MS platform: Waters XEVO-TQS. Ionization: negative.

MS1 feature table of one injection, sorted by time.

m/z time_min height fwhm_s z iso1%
215.905 3.94 1.1e6 33 - -
339.485 3.94 1.0e6 12 - -
168.454 3.94 8.0e5 12 - -
339.229 3.98 1.6e6 39 - -
194.837 3.98 1.4e6 12 - -
172.873 3.98 1.3e6 29 - -
228.583 3.98 9.8e5 24 - -
296.841 4.01 1.9e6 47 - -
310.864 4.01 1.8e6 24 - -
169.287 4.01 1.4e6 33 - -
296.970 4.01 1.0e6 24 - -
97.050 4.01 1.0e6 37 - -
136.307 4.04 1.5e6 37 - -
296.713 4.04 1.1e6 18 - -
194.645 4.04 1.1e6 20 - -
135.987 4.04 9.7e5 16 - -
135.859 4.04 9.6e5 33 - -
95.065 4.11 2.6e6 8 - -
311.376 4.11 2.2e6 39 - -
339.357 4.11 1.6e6 22 - -
338.781 4.11 1.5e6 18 - -
60.802 4.11 1.1e6 12 - -
96.858 4.11 8.5e5 29 - -
794.683 4.11 7.1e5 27 - -
126.829 4.15 1.5e6 27 - -
363.048 4.15 1.3e6 18 - -
218.914 4.15 1.0e6 16 - -
172.616 4.15 8.7e5 29 - -
136.051 4.15 7.9e5 14 - -
283.075 4.18 1.6e6 12 - -
136.179 4.18 1.2e6 41 - -
126.509 4.18 6.4e5 12 - -
227.623 4.21 2.4e6 41 - -
297.098 4.21 1.6e6 24 - -
325.591 4.21 1.2e6 8 - -
212.959 4.21 1.1e6 18 - -
173.065 4.21 7.2e5 12 - -
228.391 4.21 6.1e5 8 - -
339.293 4.25 1.5e6 41 - -
172.809 4.25 1.0e6 14 - -
313.105 4.28 1.2e6 22 - -
232.874 4.28 7.9e5 20 - -
311.312 4.32 2.2e6 16 - -
173.129 4.35 1.4e6 12 - -
338.845 4.35 7.9e5 12 - -
207.132 4.38 6.9e5 12 - -
147.194 4.42 4.4e6 77 - -
60.482 4.42 1.3e6 41 - -
212.831 4.42 1.2e6 31 - -
95.257 4.45 2.1e6 20 - -
135.987 4.45 1.4e6 20 - -
662.868 4.45 1.1e6 24 - -
147.642 4.45 9.6e5 14 - -
147.578 4.45 8.7e5 12 - -
172.616 4.49 1.5e6 18 - -
325.527 4.49 1.5e6 12 - -
61.379 4.49 1.5e6 12 - -
212.767 4.49 1.4e6 27 - -
296.713 4.49 1.1e6 14 - -
134.386 4.49 9.4e5 24 - -
656.850 4.49 8.2e5 10 - -
283.331 4.52 9.9e5 16 - -
338.909 4.52 8.5e5 31 - -
60.994 4.55 1.9e6 24 - -
311.120 4.55 1.7e6 114 - -
60.738 4.55 1.4e6 29 - -
254.965 4.55 8.9e5 16 - -
311.440 4.59 1.7e6 43 - -
172.680 4.59 1.5e6 43 - -
228.839 4.59 9.2e5 27 - -
228.519 4.59 9.1e5 14 - -
61.186 4.62 2.4e6 18 - -
162.883 4.62 1.4e6 43 - -
232.745 4.62 1.1e6 49 - -
258.871 4.62 1.1e6 18 - -
173.065 4.62 8.6e5 18 - -
296.970 4.66 1.4e6 47 - -
60.674 4.66 1.4e6 43 - -
233.066 4.66 1.2e6 14 - -
172.809 4.66 1.1e6 27 - -
292.744 4.69 7.7e6 6 - -
293.384 4.69 7.4e6 6 - -
236.011 4.69 5.0e6 10 - -
236.075 4.69 4.7e6 6 - -
311.312 4.69 2.2e6 6 - -
148.154 4.69 1.4e6 27 - -
297.162 4.69 1.3e6 53 - -
190.803 4.69 1.1e6 12 - -
172.745 4.69 7.7e5 22 - -
61.379 4.72 1.4e6 16 - -
147.770 4.72 1.1e6 18 - -
207.068 4.72 9.0e5 14 - -
324.630 4.76 1.6e6 41 - -
228.967 4.76 1.5e6 16 - -
60.610 4.76 1.4e6 29 - -
60.546 4.76 1.1e6 14 - -
296.777 4.76 1.1e6 31 - -
340.830 4.76 1.1e6 27 - -
173.001 4.76 8.9e5 53 - -
325.591 4.76 8.3e5 12 - -
